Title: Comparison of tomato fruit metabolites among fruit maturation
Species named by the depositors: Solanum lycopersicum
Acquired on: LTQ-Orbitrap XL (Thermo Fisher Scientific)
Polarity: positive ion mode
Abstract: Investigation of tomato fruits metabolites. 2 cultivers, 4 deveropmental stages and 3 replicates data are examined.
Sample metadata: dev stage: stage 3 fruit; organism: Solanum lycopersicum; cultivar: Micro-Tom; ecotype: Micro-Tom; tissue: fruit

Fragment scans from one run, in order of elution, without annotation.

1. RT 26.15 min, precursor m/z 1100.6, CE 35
No.	Mass	rel. int.
1	1083.2	100.0
2	1082.1	9.1
3	1064.7	13.5
4	1043.0	31.2
5	969.8	12.7
6	891.6	14.8
7	832.8	10.2
8	664.8	95.7
9	646.8	31.9
10	484.8	27.3

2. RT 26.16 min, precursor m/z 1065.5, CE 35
No.	Mass	rel. int.
1	1047.8	4.0
2	903.8	28.8
3	903.0	7.2
4	885.9	4.6
5	741.9	32.1
6	741.0	16.3
7	579.8	100.0
8	578.9	54.9
9	417.9	43.0
10	416.9	42.4

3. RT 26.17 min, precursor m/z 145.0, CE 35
No.	Mass	rel. int.
1	141.9	100.0

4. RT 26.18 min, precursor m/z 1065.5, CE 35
No.	Mass	rel. int.
1	902.9	17.6
2	902.3	5.4
3	884.9	3.8
4	740.9	33.3
5	740.2	3.6
6	578.8	100.0
7	486.3	2.1
8	416.9	51.8
9	399.0	3.2
10	324.6	2.4

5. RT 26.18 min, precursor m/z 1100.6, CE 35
No.	Mass	rel. int.
1	1083.2	100.0
2	1073.0	16.3
3	1064.8	23.5
4	1043.1	40.3
5	970.1	20.6
6	744.9	9.5
7	664.9	88.0
8	646.9	40.6
9	637.1	10.6
10	484.8	32.7

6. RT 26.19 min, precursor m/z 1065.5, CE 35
No.	Mass	rel. int.
1	1047.8	4.8
2	903.7	32.8
3	902.7	7.3
4	741.8	40.7
5	740.9	20.2
6	579.8	100.0
7	578.9	64.2
8	417.9	40.6
9	416.9	48.4
10	324.6	4.1

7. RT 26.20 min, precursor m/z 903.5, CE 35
No.	Mass	rel. int.
1	884.8	2.4
2	740.9	100.0
3	740.3	10.0
4	596.9	3.0
5	578.8	43.2
6	560.9	2.1
7	434.9	2.7
8	417.0	58.7
9	399.0	9.1
10	272.8	12.8

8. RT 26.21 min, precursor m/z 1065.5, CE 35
No.	Mass	rel. int.
1	1046.8	3.1
2	902.7	25.0
3	884.7	3.4
4	740.8	31.9
5	740.1	2.6
6	722.8	2.0
7	578.8	100.0
8	416.9	53.0
9	398.9	3.0
10	324.5	2.1

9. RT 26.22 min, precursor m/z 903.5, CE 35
No.	Mass	rel. int.
1	740.9	100.0
2	596.8	2.4
3	578.9	39.9
4	434.8	3.0
5	416.9	53.5
6	399.0	8.6
7	272.8	11.5

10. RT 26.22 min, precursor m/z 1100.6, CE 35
No.	Mass	rel. int.
1	1083.2	100.0
2	1081.9	14.1
3	1065.0	32.3
4	1059.4	12.4
5	1043.2	11.4
6	891.9	16.4
7	664.9	77.3
8	646.8	39.1
9	484.8	18.3
10	356.9	7.5

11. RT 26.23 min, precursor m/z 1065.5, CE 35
No.	Mass	rel. int.
1	1047.9	5.0
2	903.9	32.4
3	903.1	9.9
4	886.0	6.0
5	741.9	36.8
6	740.9	19.2
7	579.8	100.0
8	578.9	72.5
9	417.9	45.0
10	416.9	45.2

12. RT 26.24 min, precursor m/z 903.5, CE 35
No.	Mass	rel. int.
1	740.9	100.0
2	597.0	2.3
3	579.0	37.5
4	434.9	2.5
5	416.8	55.4
6	398.9	8.4
7	272.8	10.6

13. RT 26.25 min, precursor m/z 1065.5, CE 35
No.	Mass	rel. int.
1	1047.0	3.8
2	902.8	29.0
3	902.2	3.8
4	884.9	6.0
5	740.8	40.4
6	578.9	100.0
7	578.3	11.0
8	416.9	63.4
9	399.0	2.9
10	324.7	3.5

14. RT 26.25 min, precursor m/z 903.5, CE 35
No.	Mass	rel. int.
1	741.9	100.0
2	741.1	27.1
3	579.9	36.8
4	578.9	15.4
5	418.0	41.6
6	416.9	27.7
7	400.0	5.4
8	398.9	4.0
9	273.8	5.2
10	272.9	7.7

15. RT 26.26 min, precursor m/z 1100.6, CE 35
No.	Mass	rel. int.
1	1083.4	100.0
2	1082.7	22.4
3	1081.8	20.9
4	1064.9	20.4
5	1042.9	38.3
6	891.9	14.7
7	891.1	16.7
8	665.0	97.1
9	647.1	34.1
10	484.8	22.1

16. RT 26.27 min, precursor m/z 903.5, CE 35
No.	Mass	rel. int.
1	903.1	3.2
2	740.9	100.0
3	596.9	2.8
4	578.9	40.9
5	560.8	2.2
6	434.8	2.8
7	416.9	54.8
8	398.9	8.0
9	272.8	10.7

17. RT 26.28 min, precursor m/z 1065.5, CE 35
No.	Mass	rel. int.
1	902.8	21.3
2	884.8	4.1
3	740.9	29.9
4	740.2	4.6
5	578.8	100.0
6	486.2	2.1
7	416.9	57.4
8	398.9	3.2
9	324.6	2.8

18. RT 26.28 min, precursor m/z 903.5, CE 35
No.	Mass	rel. int.
1	741.9	100.0
2	741.1	31.4
3	579.9	34.5
4	579.0	18.2
5	417.9	39.4
6	416.9	30.7
7	399.9	5.4
8	398.8	4.0
9	273.8	5.7
10	272.8	9.1

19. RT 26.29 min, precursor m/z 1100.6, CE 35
No.	Mass	rel. int.
1	1083.3	69.1
2	1082.7	15.3
3	1081.8	19.9
4	1073.3	13.2
5	1043.1	34.4
6	891.7	12.3
7	665.0	100.0
8	664.4	28.5
9	647.0	42.1
10	484.9	30.5

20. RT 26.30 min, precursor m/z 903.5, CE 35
No.	Mass	rel. int.
1	740.9	100.0
2	596.9	4.1
3	579.0	35.7
4	578.4	3.0
5	434.9	3.1
6	416.9	51.6
7	398.9	7.9
8	272.8	9.2

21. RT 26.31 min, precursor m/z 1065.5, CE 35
No.	Mass	rel. int.
1	1046.7	3.1
2	902.8	22.0
3	902.2	4.4
4	884.8	4.6
5	740.8	36.3
6	578.8	100.0
7	486.3	2.2
8	416.8	55.4
9	398.9	2.5
10	324.6	2.5

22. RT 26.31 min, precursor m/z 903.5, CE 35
No.	Mass	rel. int.
1	741.9	100.0
2	740.8	17.7
3	579.9	33.5
4	578.8	12.0
5	417.9	34.3
6	416.9	22.7
7	399.9	6.2
8	398.9	4.8
9	273.8	5.2
10	272.8	6.3

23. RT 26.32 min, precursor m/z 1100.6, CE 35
No.	Mass	rel. int.
1	1100.3	17.0
2	1083.2	100.0
3	1081.8	25.3
4	1043.1	20.7
5	970.1	17.3
6	892.1	25.6
7	891.0	48.8
8	664.8	87.4
9	647.1	37.7
10	484.9	33.3

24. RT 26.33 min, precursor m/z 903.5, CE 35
No.	Mass	rel. int.
1	740.9	100.0
2	596.8	2.8
3	579.0	33.1
4	578.4	4.2
5	560.9	2.0
6	434.8	3.5
7	416.9	50.8
8	398.9	7.9
9	272.8	9.7

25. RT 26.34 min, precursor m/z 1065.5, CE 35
No.	Mass	rel. int.
1	1065.2	3.3
2	1046.9	2.7
3	902.8	21.3
4	902.1	3.5
5	884.8	5.6
6	740.9	36.7
7	578.9	100.0
8	416.9	57.5
9	398.9	2.8
10	324.5	3.9

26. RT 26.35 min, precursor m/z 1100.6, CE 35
No.	Mass	rel. int.
1	1100.5	8.9
2	1083.1	100.0
3	1065.1	11.1
4	1043.2	16.1
5	970.1	8.3
6	891.0	11.3
7	664.9	61.7
8	647.0	42.7
9	606.9	12.1
10	484.9	16.7

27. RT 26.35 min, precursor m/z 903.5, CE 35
No.	Mass	rel. int.
1	741.9	100.0
2	741.0	17.8
3	579.9	27.5
4	579.0	12.8
5	417.8	31.9
6	416.9	23.3
7	399.8	5.6
8	398.9	3.8
9	273.8	4.5
10	272.8	7.1

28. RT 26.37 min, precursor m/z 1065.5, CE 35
No.	Mass	rel. int.
1	1046.7	2.5
2	902.8	20.8
3	902.2	5.6
4	885.0	3.8
5	740.8	34.5
6	578.8	100.0
7	486.4	2.5
8	416.8	58.1
9	398.9	3.3

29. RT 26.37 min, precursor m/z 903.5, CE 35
No.	Mass	rel. int.
1	903.2	4.7
2	866.9	2.1
3	740.9	100.0
4	596.8	3.1
5	578.8	34.8
6	560.8	2.1
7	434.8	2.5
8	416.9	50.0
9	398.8	8.2
10	272.8	9.1

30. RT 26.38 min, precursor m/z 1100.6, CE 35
No.	Mass	rel. int.
1	1083.1	65.6
2	1073.4	12.8
3	1064.9	18.1
4	1043.3	22.4
5	892.1	22.9
6	890.9	10.7
7	665.0	100.0
8	647.0	48.4
9	646.2	11.7
10	484.9	15.0

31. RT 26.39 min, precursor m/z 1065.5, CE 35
No.	Mass	rel. int.
1	904.0	30.1
2	903.2	10.8
3	885.8	9.1
4	741.9	33.9
5	741.0	22.8
6	579.8	100.0
7	578.9	68.4
8	417.9	48.5
9	416.9	49.8
10	399.9	3.4

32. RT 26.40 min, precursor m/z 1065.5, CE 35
No.	Mass	rel. int.
1	1065.2	2.7
2	902.9	24.0
3	902.2	3.0
4	884.8	3.8
5	740.8	36.6
6	704.7	2.0
7	578.8	100.0
8	416.9	58.2
9	398.9	2.9
10	324.4	2.7

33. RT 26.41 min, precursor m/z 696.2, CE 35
No.	Mass	rel. int.
1	678.2	100.0
2	676.7	2.5
3	516.4	3.0
4	498.6	2.1

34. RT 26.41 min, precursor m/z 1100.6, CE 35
No.	Mass	rel. int.
1	1101.0	30.3
2	1083.3	98.8
3	1081.7	16.7
4	1064.6	15.7
5	1043.1	33.8
6	970.1	16.3
7	891.1	15.6
8	665.1	100.0
9	647.0	50.2
10	484.9	33.0

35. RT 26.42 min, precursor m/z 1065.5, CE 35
No.	Mass	rel. int.
1	903.8	32.8
2	902.8	12.4
3	885.9	7.1
4	741.8	38.9
5	740.9	19.8
6	580.0	100.0
7	578.8	62.3
8	418.0	51.6
9	416.8	40.0
10	324.4	4.2

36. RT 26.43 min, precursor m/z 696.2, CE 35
No.	Mass	rel. int.
1	678.2	100.0
2	677.5	17.0
3	516.6	3.9
4	498.7	2.6

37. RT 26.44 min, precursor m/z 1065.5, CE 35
No.	Mass	rel. int.
1	902.8	20.9
2	902.1	2.4
3	884.9	6.2
4	741.0	29.7
5	740.3	7.1
6	578.8	100.0
7	416.9	55.4
8	399.0	2.7
9	324.6	3.3

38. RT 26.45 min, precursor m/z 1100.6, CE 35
No.	Mass	rel. int.
1	1083.1	83.2
2	1081.9	17.9
3	1064.8	19.6
4	1043.1	20.5
5	970.0	13.7
6	892.0	13.7
7	891.0	22.4
8	665.0	100.0
9	646.9	79.2
10	484.8	41.2

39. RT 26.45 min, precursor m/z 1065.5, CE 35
No.	Mass	rel. int.
1	903.8	42.3
2	902.7	9.6
3	885.9	7.0
4	741.8	37.8
5	741.0	18.2
6	579.9	100.0
7	579.0	81.2
8	578.3	4.1
9	417.9	44.4
10	416.9	46.8

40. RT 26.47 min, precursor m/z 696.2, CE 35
No.	Mass	rel. int.
1	678.2	100.0
2	677.6	25.6
3	516.4	4.1
4	498.6	3.2

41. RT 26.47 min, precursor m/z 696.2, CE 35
No.	Mass	rel. int.
1	679.2	100.0
2	678.4	14.0
3	661.4	2.0
4	517.6	2.8

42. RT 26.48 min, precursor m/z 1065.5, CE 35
No.	Mass	rel. int.
1	902.9	21.8
2	902.3	4.1
3	884.7	4.2
4	740.9	32.5
5	740.2	3.1
6	578.8	100.0
7	486.4	2.6
8	416.8	55.7
9	398.9	2.8
10	324.5	2.7

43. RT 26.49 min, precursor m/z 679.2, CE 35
No.	Mass	rel. int.
1	662.0	10.9
2	660.7	100.0
3	620.2	20.5
4	516.6	28.3
5	499.8	14.1
6	498.6	78.6
7	497.9	22.6
8	336.8	18.3
9	319.7	14.8
10	318.7	27.0

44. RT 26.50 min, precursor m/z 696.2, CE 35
No.	Mass	rel. int.
1	678.2	100.0
2	677.6	27.2
3	516.5	3.7
4	498.7	3.5

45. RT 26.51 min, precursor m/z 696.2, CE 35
No.	Mass	rel. int.
1	679.2	100.0
2	678.5	21.0
3	517.5	2.4

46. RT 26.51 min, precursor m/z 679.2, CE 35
No.	Mass	rel. int.
1	666.1	7.5
2	661.8	17.1
3	660.6	100.0
4	620.0	20.5
5	516.4	24.1
6	499.8	7.8
7	498.7	67.9
8	431.7	8.3
9	336.7	14.0
10	318.7	30.0

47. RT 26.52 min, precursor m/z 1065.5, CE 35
No.	Mass	rel. int.
1	1046.8	2.7
2	902.7	25.8
3	884.7	5.1
4	740.9	32.4
5	740.3	2.5
6	578.8	100.0
7	416.8	56.2
8	324.5	2.5

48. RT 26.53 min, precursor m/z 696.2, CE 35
No.	Mass	rel. int.
1	678.3	100.0
2	677.5	14.9
3	516.6	4.2
4	498.8	2.3

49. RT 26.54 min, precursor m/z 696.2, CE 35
No.	Mass	rel. int.
1	679.2	100.0
2	678.3	6.1
3	499.8	2.1

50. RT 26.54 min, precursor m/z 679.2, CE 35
No.	Mass	rel. int.
1	661.7	14.3
2	660.8	89.1
3	619.9	17.3
4	516.6	51.6
5	499.4	10.5
6	498.6	100.0
7	431.9	22.1
8	336.7	14.1
9	319.9	9.1
10	318.7	33.1

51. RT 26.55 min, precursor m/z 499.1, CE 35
No.	Mass	rel. int.
1	318.8	82.0
2	162.6	100.0

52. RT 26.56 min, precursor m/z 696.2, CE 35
No.	Mass	rel. int.
1	678.3	100.0
2	677.4	11.7
3	516.6	2.3
4	498.6	2.8

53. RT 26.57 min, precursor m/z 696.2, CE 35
No.	Mass	rel. int.
1	679.3	100.0
2	678.6	34.6
3	661.8	2.6
4	517.4	2.5

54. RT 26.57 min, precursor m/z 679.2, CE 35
No.	Mass	rel. int.
1	661.5	14.6
2	660.6	100.0
3	620.0	9.5
4	516.4	14.7
5	499.7	13.5
6	498.6	54.4
7	431.7	29.7
8	336.7	13.1
9	319.7	7.2
10	318.6	23.3

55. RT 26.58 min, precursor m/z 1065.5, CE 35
No.	Mass	rel. int.
1	1046.6	2.5
2	902.7	24.7
3	884.8	4.0
4	740.8	36.7
5	578.8	100.0
6	542.9	2.0
7	416.8	53.4
8	398.9	2.9
9	324.6	2.8

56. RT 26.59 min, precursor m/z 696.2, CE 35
No.	Mass	rel. int.
1	678.2	100.0
2	677.4	13.8
3	516.4	3.1
4	498.6	2.8

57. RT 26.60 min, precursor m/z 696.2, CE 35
No.	Mass	rel. int.
1	679.2	100.0
2	678.5	15.7
3	517.5	2.6

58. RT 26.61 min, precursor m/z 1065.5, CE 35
No.	Mass	rel. int.
1	1046.9	2.8
2	902.9	26.5
3	902.2	4.1
4	885.0	3.7
5	740.8	32.3
6	740.2	4.5
7	578.8	100.0
8	486.2	2.6
9	416.9	64.6
10	398.9	3.3

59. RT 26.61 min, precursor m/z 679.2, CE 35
No.	Mass	rel. int.
1	670.5	16.5
2	660.8	85.4
3	660.2	53.3
4	523.2	6.4
5	516.6	25.1
6	515.7	12.0
7	498.6	100.0
8	431.9	84.2
9	379.3	6.6
10	318.7	32.3

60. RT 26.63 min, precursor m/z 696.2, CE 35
No.	Mass	rel. int.
1	678.2	100.0
2	677.5	17.7
3	516.6	3.2
4	498.8	2.5

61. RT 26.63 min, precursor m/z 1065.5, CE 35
No.	Mass	rel. int.
1	902.9	22.5
2	902.2	4.0
3	884.8	5.1
4	740.8	34.4
5	740.2	2.4
6	578.9	100.0
7	560.9	2.3
8	416.9	58.9
9	399.0	3.5
10	324.5	2.5

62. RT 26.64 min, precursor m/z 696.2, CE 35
No.	Mass	rel. int.
1	679.2	100.0
2	678.5	23.1
3	517.6	2.8
4	499.5	2.2

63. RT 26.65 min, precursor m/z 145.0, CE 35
No.	Mass	rel. int.
1	144.5	100.0

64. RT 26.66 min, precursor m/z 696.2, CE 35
No.	Mass	rel. int.
1	678.3	100.0
2	677.5	19.0
3	516.3	3.6
4	498.5	2.9

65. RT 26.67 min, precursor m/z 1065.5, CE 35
No.	Mass	rel. int.
1	1046.8	2.2
2	902.7	30.3
3	885.0	2.9
4	884.4	2.4
5	740.8	37.5
6	578.8	100.0
7	486.2	2.4
8	416.9	60.0
9	398.9	3.4
10	324.5	2.8

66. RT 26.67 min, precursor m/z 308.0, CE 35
No.	Mass	rel. int.
1	290.7	100.0
2	279.9	11.8
3	261.0	11.8
4	248.8	16.1

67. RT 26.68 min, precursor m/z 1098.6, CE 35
No.	Mass	rel. int.
1	1083.1	80.2
2	1081.9	23.7
3	1064.1	13.2
4	1043.0	32.3
5	938.0	10.2
6	891.9	18.2
7	664.8	100.0
8	647.0	43.8
9	597.8	11.2
10	484.8	31.1

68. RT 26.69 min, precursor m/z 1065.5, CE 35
No.	Mass	rel. int.
1	1047.0	3.5
2	902.7	25.0
3	885.1	3.4
4	740.9	37.2
5	740.3	4.6
6	578.8	100.0
7	486.1	2.7
8	416.9	57.3
9	398.9	3.2
10	324.5	2.4

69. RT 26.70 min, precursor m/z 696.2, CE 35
No.	Mass	rel. int.
1	696.0	4.6
2	678.2	100.0
3	677.3	11.0
4	635.9	4.2
5	516.7	2.3
6	498.6	3.2

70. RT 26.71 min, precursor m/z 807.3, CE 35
No.	Mass	rel. int.
1	775.8	4.8
2	774.8	100.0
3	683.8	3.8
4	644.8	32.2
5	612.8	5.3

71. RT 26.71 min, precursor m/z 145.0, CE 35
No.	Mass	rel. int.
1	143.0	100.0

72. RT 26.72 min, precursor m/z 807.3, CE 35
No.	Mass	rel. int.
1	775.8	3.7
2	774.8	100.0
3	683.7	4.2
4	644.7	27.7
5	612.8	5.4

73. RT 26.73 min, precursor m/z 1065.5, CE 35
No.	Mass	rel. int.
1	1047.0	2.7
2	902.8	29.7
3	885.1	3.8
4	741.0	28.7
5	740.3	3.3
6	578.8	100.0
7	416.9	57.0
8	398.8	2.8
9	324.5	2.7

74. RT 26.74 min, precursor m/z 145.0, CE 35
No.	Mass	rel. int.
1	131.9	100.0

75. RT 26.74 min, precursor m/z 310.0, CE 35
No.	Mass	rel. int.
1	293.9	20.5
2	292.7	100.0
3	291.9	86.7
4	290.0	6.0
5	264.7	34.3
6	263.7	76.3
7	155.9	10.7

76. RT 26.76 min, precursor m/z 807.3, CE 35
No.	Mass	rel. int.
1	775.8	3.6
2	774.8	100.0
3	683.8	3.8
4	644.8	22.8
5	612.8	5.0

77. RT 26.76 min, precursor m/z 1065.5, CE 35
No.	Mass	rel. int.
1	1065.2	2.1
2	1046.8	3.6
3	902.9	19.6
4	902.2	3.4
5	884.9	4.8
6	740.9	31.1
7	578.8	100.0
8	416.9	51.8
9	324.7	2.2

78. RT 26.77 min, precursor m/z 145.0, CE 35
No.	Mass	rel. int.
1	144.6	100.0

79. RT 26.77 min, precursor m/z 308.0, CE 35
No.	Mass	rel. int.
1	296.9	56.4
2	287.7	55.6
3	272.8	24.1
4	271.8	100.0
5	266.9	34.1
6	248.8	16.3
7	217.8	10.9

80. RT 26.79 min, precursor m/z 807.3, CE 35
No.	Mass	rel. int.
1	775.8	7.1
2	774.8	100.0
3	683.7	4.0
4	644.8	21.7
5	612.8	4.6

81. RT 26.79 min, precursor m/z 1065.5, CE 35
No.	Mass	rel. int.
1	1046.8	3.0
2	902.8	26.8
3	884.9	3.3
4	740.9	28.4
5	740.3	5.3
6	578.9	100.0
7	416.9	54.4
8	398.9	2.7
9	324.5	3.0

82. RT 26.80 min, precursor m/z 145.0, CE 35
No.	Mass	rel. int.
1	145.5	1.5
2	144.5	100.0

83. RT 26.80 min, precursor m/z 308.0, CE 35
No.	Mass	rel. int.
1	299.3	4.9
2	290.7	100.0
3	287.7	4.0

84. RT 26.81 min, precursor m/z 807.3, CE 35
No.	Mass	rel. int.
1	775.8	5.1
2	774.8	100.0
3	683.7	4.4
4	644.7	22.7
5	612.8	5.2

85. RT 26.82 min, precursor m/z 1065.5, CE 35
No.	Mass	rel. int.
1	1046.9	3.2
2	902.8	30.2
3	885.0	3.1
4	740.8	36.1
5	578.9	100.0
6	416.8	58.2
7	398.9	3.5
8	324.5	2.3

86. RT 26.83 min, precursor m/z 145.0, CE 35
No.	Mass	rel. int.
1	145.5	1.1
2	144.5	100.0

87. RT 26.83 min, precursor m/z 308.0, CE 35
No.	Mass	rel. int.
1	290.9	48.6
2	289.7	100.0
3	281.9	3.0
4	271.8	12.1
5	94.9	2.5

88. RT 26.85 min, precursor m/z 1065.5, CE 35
No.	Mass	rel. int.
1	1065.2	3.7
2	1046.8	3.6
3	902.8	17.9
4	902.2	4.4
5	884.8	4.7
6	740.8	32.4
7	578.8	100.0
8	486.5	2.2
9	416.9	58.7
10	398.9	2.7

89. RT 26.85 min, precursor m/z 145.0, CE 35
No.	Mass	rel. int.
1	144.7	100.0

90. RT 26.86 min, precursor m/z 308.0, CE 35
No.	Mass	rel. int.
1	290.7	100.0
2	273.1	21.6
3	272.3	94.5
4	271.2	22.8
5	265.3	9.3
6	248.8	7.4
7	240.8	42.9
8	207.8	5.9
9	183.9	9.3
10	178.9	24.6

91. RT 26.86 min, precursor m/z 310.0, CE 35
No.	Mass	rel. int.
1	293.2	19.8
2	273.8	100.0
3	170.8	50.8

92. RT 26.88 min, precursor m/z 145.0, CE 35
No.	Mass	rel. int.
1	144.5	100.0

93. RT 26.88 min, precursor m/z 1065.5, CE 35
No.	Mass	rel. int.
1	1046.8	2.3
2	902.9	21.4
3	884.8	5.5
4	740.9	28.0
5	740.3	4.9
6	704.7	2.2
7	578.8	100.0
8	416.9	57.2
9	398.8	3.6
10	324.5	2.2

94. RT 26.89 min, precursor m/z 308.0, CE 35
No.	Mass	rel. int.
1	305.7	14.9
2	291.9	30.2
3	272.8	58.7
4	271.8	100.0
5	265.7	77.7
6	258.9	20.0
7	248.9	15.2
8	154.9	18.0

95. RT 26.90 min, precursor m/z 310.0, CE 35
No.	Mass	rel. int.
1	309.6	100.0
2	307.1	0.1
3	292.7	0.2
4	291.8	0.1
5	268.7	0.1
6	236.9	0.1
7	179.0	0.1

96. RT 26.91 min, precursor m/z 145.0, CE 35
No.	Mass	rel. int.
1	144.7	100.0
2	127.8	0.1

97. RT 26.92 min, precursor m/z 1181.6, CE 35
No.	Mass	rel. int.
1	1048.8	24.1
2	1018.9	100.0
3	1018.2	18.2
4	902.7	7.5
5	886.9	42.9
6	740.8	18.5
7	724.9	33.9
8	579.0	87.5
9	578.4	9.0
10	416.9	83.8

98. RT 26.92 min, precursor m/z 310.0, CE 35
No.	Mass	rel. int.
1	292.8	100.0
2	290.3	17.7
3	282.7	14.6
4	250.9	28.5
5	220.9	11.4

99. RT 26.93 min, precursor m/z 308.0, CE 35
No.	Mass	rel. int.
1	289.7	100.0
2	279.7	24.7
3	272.8	23.7
4	235.0	5.5

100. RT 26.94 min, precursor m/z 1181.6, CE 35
No.	Mass	rel. int.
1	1048.8	27.0
2	1019.0	100.0
3	1018.4	23.3
4	902.8	5.9
5	886.9	43.6
6	886.3	6.2
7	740.8	16.0
8	724.8	37.0
9	578.8	90.6
10	416.9	93.9

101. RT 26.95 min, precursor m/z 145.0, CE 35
No.	Mass	rel. int.
1	144.6	100.0

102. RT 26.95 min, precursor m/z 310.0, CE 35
No.	Mass	rel. int.
1	300.8	5.4
2	293.9	4.8
3	292.7	60.1
4	291.7	100.0
5	289.9	3.7
6	286.4	8.5
7	230.1	2.5

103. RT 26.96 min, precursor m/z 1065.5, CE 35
No.	Mass	rel. int.
1	1065.2	3.4
2	902.8	23.0
3	884.8	4.8
4	740.9	40.9
5	578.9	100.0
6	578.3	12.8
7	486.2	3.0
8	416.8	60.7
9	398.9	2.6
10	324.4	2.9

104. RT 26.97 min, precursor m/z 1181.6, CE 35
No.	Mass	rel. int.
1	1048.9	24.4
2	1018.9	100.0
3	902.8	4.7
4	886.8	39.7
5	740.8	14.4
6	725.0	22.0
7	724.4	5.4
8	688.8	4.6
9	578.9	74.3
10	416.9	75.9

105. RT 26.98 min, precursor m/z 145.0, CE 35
No.	Mass	rel. int.
1	144.6	100.0

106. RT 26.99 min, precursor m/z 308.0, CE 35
No.	Mass	rel. int.
1	288.7	24.0
2	281.8	49.3
3	281.1	44.2
4	278.2	100.0
5	244.0	10.9
6	235.0	19.3

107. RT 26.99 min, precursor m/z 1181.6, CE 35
No.	Mass	rel. int.
1	1049.9	25.0
2	1019.9	100.0
3	1018.7	14.6
4	887.9	29.4
5	886.9	16.1
6	725.6	13.3
7	579.8	51.3
8	578.8	34.8
9	418.0	37.6
10	416.8	46.5

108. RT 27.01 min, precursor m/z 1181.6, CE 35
No.	Mass	rel. int.
1	1048.7	19.3
2	1018.8	100.0
3	902.8	4.3
4	886.8	37.2
5	740.8	18.7
6	724.8	29.5
7	688.7	3.5
8	578.9	72.5
9	470.5	4.2
10	417.0	69.1

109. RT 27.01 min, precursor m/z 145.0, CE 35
No.	Mass	rel. int.
1	144.5	100.0

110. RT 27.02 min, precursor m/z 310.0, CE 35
No.	Mass	rel. int.
1	298.9	23.0
2	292.7	100.0
3	289.3	20.2
4	283.2	54.6
5	281.7	15.8
6	268.9	51.5

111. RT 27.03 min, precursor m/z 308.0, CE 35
No.	Mass	rel. int.
1	307.6	100.0
2	289.7	0.1
3	288.9	0.1
4	272.3	0.1
5	263.0	0.1
6	208.1	0.1

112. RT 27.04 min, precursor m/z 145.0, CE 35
No.	Mass	rel. int.
1	144.6	100.0

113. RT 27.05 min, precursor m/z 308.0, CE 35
No.	Mass	rel. int.
1	290.7	100.0
2	289.8	74.3
3	279.8	4.9
4	272.7	7.2
5	261.8	26.5
6	248.8	20.7
7	227.0	9.9

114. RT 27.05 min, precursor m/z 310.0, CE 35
No.	Mass	rel. int.
1	301.2	31.9
2	291.7	100.0
3	273.7	13.3
4	264.8	4.2
5	251.7	6.5
6	228.8	8.7
7	175.9	6.9

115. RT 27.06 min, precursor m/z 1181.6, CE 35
No.	Mass	rel. int.
1	1048.6	25.9
2	1018.8	100.0
3	1017.2	4.0
4	886.8	37.0
5	868.8	3.1
6	740.9	12.7
7	724.9	26.1
8	578.8	72.5
9	416.9	70.9
10	399.0	3.2

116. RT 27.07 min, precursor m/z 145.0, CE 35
No.	Mass	rel. int.
1	144.7	100.0

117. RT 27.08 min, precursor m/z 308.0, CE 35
No.	Mass	rel. int.
1	289.7	100.0
2	288.7	3.6
3	280.9	9.5
4	278.1	8.1
5	248.8	16.7
6	244.7	2.1
7	235.1	7.9
8	226.8	6.1
9	172.9	3.1

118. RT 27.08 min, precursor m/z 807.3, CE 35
No.	Mass	rel. int.
1	788.8	7.5
2	776.1	2.0
3	775.5	2.5
4	774.8	51.4
5	683.8	2.7
6	644.7	100.0
7	626.8	2.9
8	613.0	5.8
